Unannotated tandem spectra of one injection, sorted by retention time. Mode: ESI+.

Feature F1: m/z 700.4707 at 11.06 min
226.9523/34
320.1472/10
362.9325/10
430.9145/35
431.9129/10
498.9013/18
566.8904/14
640.4635/8
698.4457/9
700.4751/100

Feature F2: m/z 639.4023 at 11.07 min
158.9627/15
226.9480/13
282.3159/13
283.2589/20
311.2880/13
430.9238/15
506.8492/10
569.3109/31
637.5157/10
639.4069/100

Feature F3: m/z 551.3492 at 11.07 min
122.0937/16
123.1008/10
297.3348/11
465.2480/12
481.2562/20
482.2654/16
548.3729/11
549.0672/12
549.3553/11
551.3534/100

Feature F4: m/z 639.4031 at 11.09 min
95.9260/10
226.9506/32
255.2334/14
283.2630/9
362.9247/13
505.7965/10
617.4132/11
637.4157/12
637.5484/13
639.4067/100

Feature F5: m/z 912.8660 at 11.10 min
153.9809/5
158.9622/16
226.9520/16
480.5466/5
483.3187/7
485.3730/6
494.5645/100
495.5716/52
496.5745/7
910.6623/12

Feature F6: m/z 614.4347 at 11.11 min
226.9533/31
255.9428/10
371.3746/10
390.1933/13
502.3138/17
503.3108/15
611.3493/16
611.4128/16
611.8721/11
614.4395/100

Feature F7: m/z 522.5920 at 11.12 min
184.8848/31
199.0618/14
202.1795/13
270.2790/19
320.8640/18
385.1772/13
446.3389/14
455.3049/25
520.3823/13
522.5961/100

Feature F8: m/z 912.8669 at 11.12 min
205.0591/6
226.9535/23
283.2762/7
296.9601/5
430.9239/11
455.3129/9
494.5659/100
495.5699/42
496.5839/8
909.6362/7

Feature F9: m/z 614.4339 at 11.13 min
158.9678/7
390.1884/11
502.3167/19
503.3157/12
611.4310/6
611.9351/8
612.2858/6
612.4871/5
612.5294/6
614.4396/100

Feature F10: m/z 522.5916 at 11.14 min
100.1168/17
184.8888/27
321.8666/17
436.4921/24
442.3000/17
455.3137/53
456.3120/44
519.8260/25
520.5826/24
522.5972/100

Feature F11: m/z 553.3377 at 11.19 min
441.2144/12
497.2783/100
498.2819/43
499.2829/8
538.3054/6
550.6321/16
551.3522/37
551.6326/11
551.8253/5
553.3456/8

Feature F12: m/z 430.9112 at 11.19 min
90.9759/7
127.1453/8
158.9650/17
226.9509/100
265.1554/8
294.9397/9
309.2804/7
311.2953/10
374.2714/12
429.3191/15

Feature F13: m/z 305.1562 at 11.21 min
134.8668/3
152.9526/4
232.8902/3
237.9930/4
303.1055/6
303.1124/3
303.1423/4
303.2310/4
305.1581/100

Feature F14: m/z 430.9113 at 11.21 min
149.0300/8
158.9640/42
226.9516/100
227.0053/8
227.9542/15
264.1648/9
294.9369/8
312.3578/10
429.1604/8
429.3173/17

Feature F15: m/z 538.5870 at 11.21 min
129.9879/10
265.9632/10
282.3156/17
284.2940/12
318.7957/6
458.9439/7
460.1208/6
470.3329/7
536.5762/100
538.5900/96

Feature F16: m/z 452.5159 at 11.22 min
213.0088/14
262.1470/14
371.1606/22
372.3298/15
393.3558/18
407.2722/13
407.3324/12
434.3196/18
449.3540/12
452.5156/100

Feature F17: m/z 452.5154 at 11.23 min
158.9682/9
300.3243/10
305.1584/10
385.1780/10
393.2268/10
419.7584/10
434.4164/9
450.5375/11
450.7403/10
452.5184/100

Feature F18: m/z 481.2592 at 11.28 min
155.0665/8
226.9606/8
256.3020/7
257.3130/8
312.0970/10
441.2958/70
442.3027/18
478.3770/7
479.2419/9
481.2599/100

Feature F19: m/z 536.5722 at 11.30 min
265.9609/10
282.3136/13
283.3148/7
284.2958/17
469.3250/9
521.5820/6
533.3784/7
534.3861/6
534.5443/6
536.5773/100

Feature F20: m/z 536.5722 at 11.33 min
226.9478/9
265.9663/7
282.3141/17
284.2937/15
285.2959/9
387.1729/5
469.3271/7
520.5781/5
533.3497/7
536.5762/100

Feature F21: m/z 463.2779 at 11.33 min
158.9619/88
199.1016/34
226.9560/100
379.0974/39
393.2056/75
394.2167/48
419.3171/34
431.2698/35
454.3180/32
461.3045/52

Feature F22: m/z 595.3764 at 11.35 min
155.0743/9
158.9616/13
226.9560/22
227.1996/10
362.9247/16
415.1583/11
492.5502/17
524.8198/10
525.2934/11
595.3804/100

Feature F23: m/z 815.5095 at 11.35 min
158.9698/11
202.9924/9
216.9291/10
226.9480/21
294.9352/12
519.8483/11
560.1933/11
721.4957/9
813.5195/11
815.5143/100

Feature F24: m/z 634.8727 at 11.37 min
90.9778/13
158.9653/43
226.9504/67
311.2928/13
362.9236/100
430.9117/42
498.9022/29
569.3140/24
570.3105/13
631.1149/21

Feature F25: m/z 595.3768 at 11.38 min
158.9625/14
184.8857/11
207.0042/10
226.9560/13
296.3220/10
362.9262/27
429.2534/10
526.2869/19
593.4523/9
595.3811/100

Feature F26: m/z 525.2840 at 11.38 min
184.8914/11
226.9543/13
241.2739/10
254.2838/21
255.0930/10
441.2902/11
455.3084/11
522.5942/56
523.5997/30
525.2869/100

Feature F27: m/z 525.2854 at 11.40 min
184.8877/11
217.1183/8
270.2779/13
270.3171/12
460.3260/9
522.3015/10
522.5971/69
523.3204/8
523.6017/24
525.2883/100

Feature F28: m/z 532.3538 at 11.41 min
158.9658/68
210.1228/29
226.9539/100
284.3006/36
362.1547/31
455.3082/27
500.3412/27
529.4714/34
530.5556/32
532.3611/37

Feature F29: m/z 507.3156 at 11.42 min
71.0832/37
105.0777/42
254.2845/37
437.2398/50
439.2445/57
441.2974/100
442.3085/44
469.3357/61
505.3349/39
505.5476/70

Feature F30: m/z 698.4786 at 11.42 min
158.9632/15
163.1217/16
226.9517/100
311.2913/18
362.9255/15
430.9145/32
498.9089/13
566.8875/20
695.4799/13
698.4882/29

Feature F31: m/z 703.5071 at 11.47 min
158.9640/24
226.9508/40
362.9272/24
430.9131/45
498.8987/15
535.3146/12
591.3844/30
701.4999/15
701.5964/8
703.5106/100

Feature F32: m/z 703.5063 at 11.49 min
158.9639/16
226.9497/34
362.9276/27
430.9123/51
479.2591/8
498.8993/11
566.8867/28
591.3849/18
701.4176/9
703.5116/100

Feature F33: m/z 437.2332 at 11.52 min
123.1313/7
214.2186/6
251.1191/7
252.8726/6
256.2607/6
305.1048/8
320.8645/10
342.1895/7
410.9427/7
437.2337/100

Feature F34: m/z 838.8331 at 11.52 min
158.9645/13
226.9524/100
294.9337/15
362.9277/17
430.9125/13
498.9021/12
566.8904/19
634.8744/9
702.8566/20
771.4816/9

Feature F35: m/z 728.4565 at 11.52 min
189.1412/27
226.9494/19
253.0815/20
320.8489/22
327.1526/23
592.7997/18
685.4315/24
707.7944/17
726.5959/27
728.4634/100

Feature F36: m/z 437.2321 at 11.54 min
184.8884/10
352.2690/7
371.1659/10
372.1683/8
373.2556/7
434.2897/17
434.3649/6
435.2198/10
435.2980/7
437.2343/100

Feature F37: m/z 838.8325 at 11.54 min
158.9621/19
226.9500/100
362.9273/10
430.9137/19
566.8918/22
634.8714/18
635.4432/8
702.8636/19
770.8533/11
772.4979/8

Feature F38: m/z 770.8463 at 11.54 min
158.9635/13
189.0866/13
226.9504/100
227.9585/12
362.9260/12
430.9164/29
498.8986/25
566.8843/29
703.5122/23
704.5125/11

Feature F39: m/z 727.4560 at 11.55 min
181.0527/8
191.0567/8
191.0787/7
226.9511/12
320.8721/9
658.4066/7
686.4658/8
687.4368/8
690.4614/7
727.4622/100

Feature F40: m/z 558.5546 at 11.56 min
226.9512/3
282.3180/3
420.9111/3
488.8723/3
516.5074/3
555.4427/3
556.3819/3
556.4391/3
556.5508/5
558.5580/100

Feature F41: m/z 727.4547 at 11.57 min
158.9618/11
226.9512/13
253.0678/10
265.9660/14
385.3097/11
658.3636/13
658.6890/10
725.4423/11
725.5123/10
727.4592/100

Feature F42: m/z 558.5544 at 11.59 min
243.9396/3
263.1917/3
306.8873/3
352.8950/4
420.8804/5
516.5093/6
555.3664/4
556.3503/3
556.8339/3
558.5575/100

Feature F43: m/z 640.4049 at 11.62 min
108.0798/28
226.9518/26
282.3126/19
311.2852/17
569.3061/29
570.3159/36
637.4035/20
638.3956/22
638.6776/28
640.4084/100

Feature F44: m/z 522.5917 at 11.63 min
108.0799/8
226.9556/8
253.0760/6
453.1577/6
455.3138/13
483.3419/9
520.3179/7
520.4075/8
520.5774/18
522.5954/100

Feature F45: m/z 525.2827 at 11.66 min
184.8907/9
320.8618/12
388.8485/15
455.3142/9
522.5910/53
523.2446/9
523.2772/9
523.4093/18
523.5990/37
525.2850/100

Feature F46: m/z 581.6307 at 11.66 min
254.2910/14
284.2877/16
492.5457/13
520.5778/21
536.5750/100
537.5779/26
539.5938/12
579.3499/20
579.6232/12
581.6349/14

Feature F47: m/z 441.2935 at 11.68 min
221.1158/7
286.3051/6
304.9672/8
360.1460/7
438.2370/16
438.5051/14
439.1564/8
439.2311/10
439.5051/11
441.2967/100

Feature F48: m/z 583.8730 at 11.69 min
158.9648/14
226.9489/25
362.9269/13
379.9146/12
447.9037/11
536.5758/100
537.5764/52
538.5723/30
541.4222/11
581.6356/19

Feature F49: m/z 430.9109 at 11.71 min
158.9629/28
187.0075/7
226.9511/100
302.0889/8
311.2986/8
312.2950/6
362.9272/8
375.1969/7
429.2798/11
429.3157/21

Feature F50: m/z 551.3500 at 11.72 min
243.1204/9
243.9372/15
265.9637/15
282.3162/14
311.1811/9
421.1657/10
481.2589/33
548.5746/10
549.4062/10
551.3528/100

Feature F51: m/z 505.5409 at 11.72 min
155.0645/15
243.1452/15
256.2711/14
368.9625/15
388.8478/14
437.2318/27
441.2934/14
503.2818/17
503.3233/19
505.5454/100

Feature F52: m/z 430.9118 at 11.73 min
158.9643/22
206.9353/7
216.1220/6
226.9507/100
252.8853/7
294.9387/7
398.3564/6
428.2970/7
429.3130/37
429.3603/6

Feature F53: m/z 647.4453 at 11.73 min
158.9653/4
362.9271/5
423.1981/10
449.8979/4
535.3245/20
536.3287/13
591.3897/7
601.4102/5
644.3755/5
647.4478/100

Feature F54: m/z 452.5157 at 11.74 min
181.9414/6
187.9634/5
217.0710/5
289.1203/8
317.9254/6
325.1913/6
393.2014/5
403.0734/5
433.0218/6
452.5198/100

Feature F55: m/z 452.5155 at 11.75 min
189.0232/4
226.2569/4
226.9596/4
243.9391/4
256.9106/4
385.1780/4
413.2765/6
442.4270/4
450.2394/5
452.5180/100

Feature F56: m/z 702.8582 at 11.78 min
158.9635/24
159.9971/14
165.1380/14
226.9494/100
265.9583/15
362.9284/44
430.9120/93
431.9100/21
566.8882/22
635.8735/13

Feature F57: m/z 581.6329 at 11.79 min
254.2815/14
282.3120/9
285.1439/11
311.9315/11
492.5509/10
536.5767/100
537.5776/58
540.3521/11
579.3448/24
581.6412/17

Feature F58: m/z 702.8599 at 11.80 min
158.9637/27
184.8928/11
226.9512/78
362.9182/26
430.9134/100
495.5840/10
498.9008/18
632.5865/10
700.4047/13
700.4516/20

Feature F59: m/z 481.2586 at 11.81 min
141.1648/8
166.0881/6
217.1003/6
275.1118/6
339.2397/7
441.2935/42
442.3043/9
478.5296/10
479.2918/9
481.2602/100

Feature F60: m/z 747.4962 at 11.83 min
147.0854/17
158.9637/12
226.9502/27
251.0917/36
252.0994/13
336.9236/14
575.3552/16
632.4070/12
687.4805/25
747.5009/100

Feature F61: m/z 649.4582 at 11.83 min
213.0798/16
226.9519/21
265.9643/20
430.9110/13
515.8954/20
535.3215/13
589.4429/11
647.3943/18
647.4445/42
649.4617/100

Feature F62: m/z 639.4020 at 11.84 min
129.9864/8
158.9619/9
226.9504/29
256.2354/6
283.2602/7
328.3538/6
362.9333/8
553.3022/7
569.3106/9
639.4061/100

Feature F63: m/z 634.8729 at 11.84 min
158.9633/50
226.9512/100
265.9614/14
283.2609/20
294.9400/22
362.9264/67
430.9151/83
431.9253/12
498.8967/20
566.8967/20

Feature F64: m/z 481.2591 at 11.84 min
232.1283/7
314.0975/7
342.2046/7
343.2288/7
343.9408/9
415.0077/6
436.7698/7
441.2988/22
442.3029/14
481.2610/100

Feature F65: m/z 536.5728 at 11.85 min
158.1523/2
226.9492/2
265.9617/2
282.3152/4
283.3107/2
284.2924/10
285.2981/3
520.5848/2
534.5612/2
536.5744/100

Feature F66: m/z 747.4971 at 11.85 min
158.9643/23
205.0875/15
226.9533/33
251.0889/34
269.1075/20
575.3553/25
663.4520/17
685.4283/21
744.5323/38
747.4994/100

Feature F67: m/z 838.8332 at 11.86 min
158.9655/13
173.0775/100
174.0843/29
226.9518/95
430.9121/15
566.8829/26
634.8693/15
702.8647/38
770.8575/15
771.4847/16

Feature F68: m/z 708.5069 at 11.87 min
439.2026/21
495.2651/100
496.2688/27
551.3268/57
552.3326/17
607.3918/16
663.4543/67
664.4559/31
665.4561/8
708.5123/81

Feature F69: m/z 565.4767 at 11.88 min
158.9640/19
226.9504/54
294.9374/20
362.9245/31
430.9106/39
491.4113/45
529.3154/11
562.6064/11
563.5979/11
565.4815/100

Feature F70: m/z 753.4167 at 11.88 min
94.0644/32
158.9645/8
226.9508/11
426.2570/7
685.4349/100
685.5141/8
686.4381/58
687.4427/13
750.5357/9
753.4244/16

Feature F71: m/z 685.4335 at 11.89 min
683.4301/1
685.4362/100

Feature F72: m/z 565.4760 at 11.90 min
158.9646/28
226.9504/46
294.2494/10
294.9394/14
362.9282/51
430.9124/31
491.4064/35
492.4137/21
547.4777/13
565.4782/100

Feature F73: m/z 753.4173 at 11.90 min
94.0649/9
158.9637/7
226.9520/7
685.4324/100
686.4345/47
687.4388/10
688.4443/12
749.5177/7
751.4733/10
753.4180/15

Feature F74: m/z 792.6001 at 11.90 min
130.0975/10
130.1581/100
131.1621/23
136.1132/33
226.9492/14
685.4301/30
686.4257/14
727.4455/12
758.5120/11
792.6057/21

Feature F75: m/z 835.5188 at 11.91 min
158.9650/9
171.0989/8
173.0784/100
174.0852/8
226.9514/42
566.8837/9
634.8735/11
702.8634/9
832.5914/9
833.6004/9

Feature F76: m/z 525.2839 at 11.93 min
159.9747/8
240.2751/8
409.1618/7
458.9644/8
507.2915/7
522.3009/12
522.5956/56
523.2747/9
523.5979/23
525.2880/100

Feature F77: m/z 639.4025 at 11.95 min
226.9556/11
232.9754/9
282.3142/12
283.2671/12
367.0800/8
371.0946/10
378.8988/11
569.3171/8
637.5263/8
639.4077/100

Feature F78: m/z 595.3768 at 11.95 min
184.8885/7
226.9529/10
254.2835/12
362.9348/10
457.3719/7
509.2762/6
524.9066/6
525.2841/12
526.3256/6
595.3793/100

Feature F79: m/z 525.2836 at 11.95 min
184.8932/8
253.8711/8
270.3173/13
327.2104/9
388.8693/10
457.3463/8
522.2993/10
522.5971/99
523.6031/22
525.2880/100

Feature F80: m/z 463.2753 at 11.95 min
158.9634/55
223.1212/24
226.9498/54
336.9241/25
389.2069/24
393.2093/30
394.2172/26
461.1497/26
461.3602/36
463.2816/100

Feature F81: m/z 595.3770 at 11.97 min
158.9640/23
226.9541/14
388.9629/8
393.1188/7
430.9046/7
525.2886/18
558.5361/9
559.3215/8
593.5185/8
595.3801/100

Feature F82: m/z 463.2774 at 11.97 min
149.0251/38
158.9627/34
226.9532/100
243.9429/24
294.9464/36
334.2003/26
393.2107/60
394.2154/36
461.1792/49
461.2483/26

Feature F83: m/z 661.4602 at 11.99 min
225.0742/11
377.1919/8
437.2109/8
439.1942/5
495.2712/10
549.3422/28
550.3421/8
601.4448/8
659.4588/5
661.4628/100

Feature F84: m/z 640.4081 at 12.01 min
108.0817/16
158.9691/25
204.1026/18
226.9492/37
246.9114/19
283.2644/22
311.2896/27
570.3245/18
583.0558/16
640.4075/100

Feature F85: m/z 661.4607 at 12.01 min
151.0771/3
179.0719/4
226.9517/3
437.2131/6
489.3171/5
549.3383/26
550.3467/5
551.3370/5
658.5051/4
661.4650/100

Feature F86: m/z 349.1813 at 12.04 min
129.9932/6
211.9760/7
213.0204/6
239.1395/6
280.1758/6
302.2716/5
305.2303/7
308.9761/5
347.2649/5
349.1832/100

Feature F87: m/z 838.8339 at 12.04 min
158.9619/37
226.9497/100
362.9243/32
430.9108/20
469.9488/18
498.8990/15
566.8958/31
702.8602/58
771.4843/16
772.4865/15

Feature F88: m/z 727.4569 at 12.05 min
216.9258/8
226.9473/15
362.9200/9
550.3305/10
661.4628/23
662.4629/17
685.4346/57
686.4412/25
687.4372/10
727.4586/100

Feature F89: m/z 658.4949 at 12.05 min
161.0604/24
179.0697/23
207.0658/29
225.0756/100
377.1911/25
489.3163/44
549.3414/40
601.4435/55
602.4437/25
658.5010/39

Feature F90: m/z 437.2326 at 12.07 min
130.1634/9
177.0991/9
186.8845/10
195.1135/9
232.9750/9
304.9521/9
434.2720/10
435.2934/11
435.3525/9
437.2353/100

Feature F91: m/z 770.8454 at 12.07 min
158.9674/21
226.9502/100
362.9284/19
430.9124/44
449.1807/11
469.9247/10
498.9015/31
566.8903/24
634.8735/33
770.8521/17

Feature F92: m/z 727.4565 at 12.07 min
225.0762/9
525.8317/10
601.4515/8
602.4357/8
661.4644/27
662.4684/12
685.4346/64
686.4344/52
687.4357/8
727.4620/100

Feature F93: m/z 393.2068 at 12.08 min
123.9408/4
133.0813/4
158.9635/7
223.1147/4
226.9504/9
334.2873/5
390.2720/7
391.1570/6
391.2010/5
393.2094/100

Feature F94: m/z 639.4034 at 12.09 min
158.9636/10
221.1333/7
226.9470/10
275.1711/7
283.2614/8
300.9682/9
362.9245/8
425.1436/7
570.3253/17
639.4083/100

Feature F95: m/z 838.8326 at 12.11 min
158.9622/20
226.9518/100
300.1619/13
362.9291/14
430.9128/20
566.8904/19
634.8776/14
702.8706/22
770.8600/13
772.4886/12

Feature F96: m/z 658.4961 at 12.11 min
122.0987/17
161.0620/17
179.0697/24
207.0619/16
225.0765/55
547.3723/18
549.3433/20
601.4471/27
655.3722/15
658.5052/100

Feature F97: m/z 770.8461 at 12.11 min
132.9900/14
156.9964/15
158.9637/37
226.9510/100
362.9229/39
363.9207/14
430.9117/56
498.9027/58
499.8964/20
566.8968/33

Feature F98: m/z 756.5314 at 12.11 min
158.9653/17
226.9529/26
274.1468/30
302.1523/16
320.1479/18
420.8882/15
473.2562/14
584.3929/22
644.4211/19
756.5379/100

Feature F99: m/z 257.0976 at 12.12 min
86.0190/7
120.9886/7
189.0872/10
211.1168/8
214.1203/7
241.0489/7
255.1191/9
255.1736/7
257.0997/100

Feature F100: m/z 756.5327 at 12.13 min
158.9635/13
226.9509/19
320.1486/19
430.9174/7
472.2700/10
486.9103/7
584.3897/10
644.4092/6
696.5100/8
756.5389/100

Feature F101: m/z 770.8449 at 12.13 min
158.9637/35
226.9516/100
362.9257/21
430.9117/24
498.9002/26
566.8844/19
634.8757/19
635.8755/12
702.8654/15
770.8431/14

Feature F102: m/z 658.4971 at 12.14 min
179.0694/29
207.0668/25
225.0775/88
434.2476/21
435.2560/20
437.2170/19
546.3773/36
549.3486/28
601.4482/21
658.5012/100

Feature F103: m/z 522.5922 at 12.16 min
226.9498/7
254.2863/6
270.2765/6
270.3103/5
320.8624/7
330.8433/5
455.3123/10
519.3785/5
520.5831/15
522.5943/100

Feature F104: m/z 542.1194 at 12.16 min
136.0039/14
287.2387/14
300.0567/14
327.2044/14
458.9442/21
538.5922/44
539.3180/25
539.5952/49
540.3576/14
542.1184/100

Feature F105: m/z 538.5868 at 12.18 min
265.9656/9
281.0529/12
282.3153/12
286.3128/7
299.0643/9
401.9514/10
503.1101/9
520.5710/9
536.5757/78
538.5908/100

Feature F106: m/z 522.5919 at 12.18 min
156.1720/5
184.8864/6
270.2763/9
283.2331/5
284.2970/6
436.4736/7
441.2937/7
455.3120/7
520.5831/18
522.5963/100

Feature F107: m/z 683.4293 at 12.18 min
150.1280/6
158.9650/8
265.9606/8
329.0550/8
613.3430/8
680.0235/6
681.3590/7
681.4099/11
681.5284/10
683.4362/100

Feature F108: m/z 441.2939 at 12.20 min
184.2092/5
226.9525/6
281.2165/6
295.1862/6
313.8195/6
334.1717/7
371.1645/11
438.2383/12
439.2426/13
441.2972/100

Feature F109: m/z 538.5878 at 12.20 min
254.2803/12
265.9611/20
282.3135/32
284.2913/10
285.3030/12
286.3110/15
469.3302/10
520.5778/12
536.5736/100
538.5898/91

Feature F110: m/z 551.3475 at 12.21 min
226.9576/10
238.2512/9
417.9490/9
481.2581/18
482.2652/14
543.9628/10
549.2970/20
549.3254/12
549.4702/15
551.3538/100

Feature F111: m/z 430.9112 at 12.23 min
158.9619/14
226.9519/100
227.9561/8
228.9493/7
255.9359/7
312.3081/9
315.2236/7
362.9063/7
429.2385/6
429.3171/18

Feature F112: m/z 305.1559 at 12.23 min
149.0201/3
151.9719/3
168.1441/4
172.1052/5
212.2453/4
219.9512/4
302.1295/3
303.1074/6
303.2341/4
305.1566/100

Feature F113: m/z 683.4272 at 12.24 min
158.9694/5
226.9519/11
265.9573/10
379.9136/9
432.9225/5
495.2635/6
680.9553/5
681.4101/5
681.4442/6
683.4313/100

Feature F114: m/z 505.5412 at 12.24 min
129.9840/15
184.8829/10
363.2191/9
368.9920/8
437.2325/27
438.2376/10
502.3145/9
503.2631/10
503.2956/12
505.5443/100

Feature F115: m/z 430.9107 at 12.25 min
158.9632/19
184.8861/6
226.8792/7
226.9511/100
227.9546/10
294.9352/7
311.2938/7
362.9242/9
399.7161/7
429.3162/11

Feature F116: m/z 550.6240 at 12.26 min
130.1599/14
156.0744/18
256.2648/15
464.5207/13
466.2711/16
481.2553/20
492.5488/13
509.5499/14
548.5719/19
550.6245/100

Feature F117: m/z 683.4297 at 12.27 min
130.0679/5
215.0857/5
226.9512/13
430.9166/7
441.2938/4
566.8847/5
613.3429/7
680.3653/5
681.3109/5
683.4315/100

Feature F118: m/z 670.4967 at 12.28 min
226.9499/36
362.9240/11
430.9068/11
446.2536/24
539.8564/13
558.3750/35
559.3791/11
667.4012/26
668.6032/12
670.4965/100

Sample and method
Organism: Cyanobacteria
Instrument: maXis
Preparation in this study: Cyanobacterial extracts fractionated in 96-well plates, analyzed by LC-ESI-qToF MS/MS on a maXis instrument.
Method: LC-ESI-qToF MS/MS, maXis
Data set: Cyanobacteria
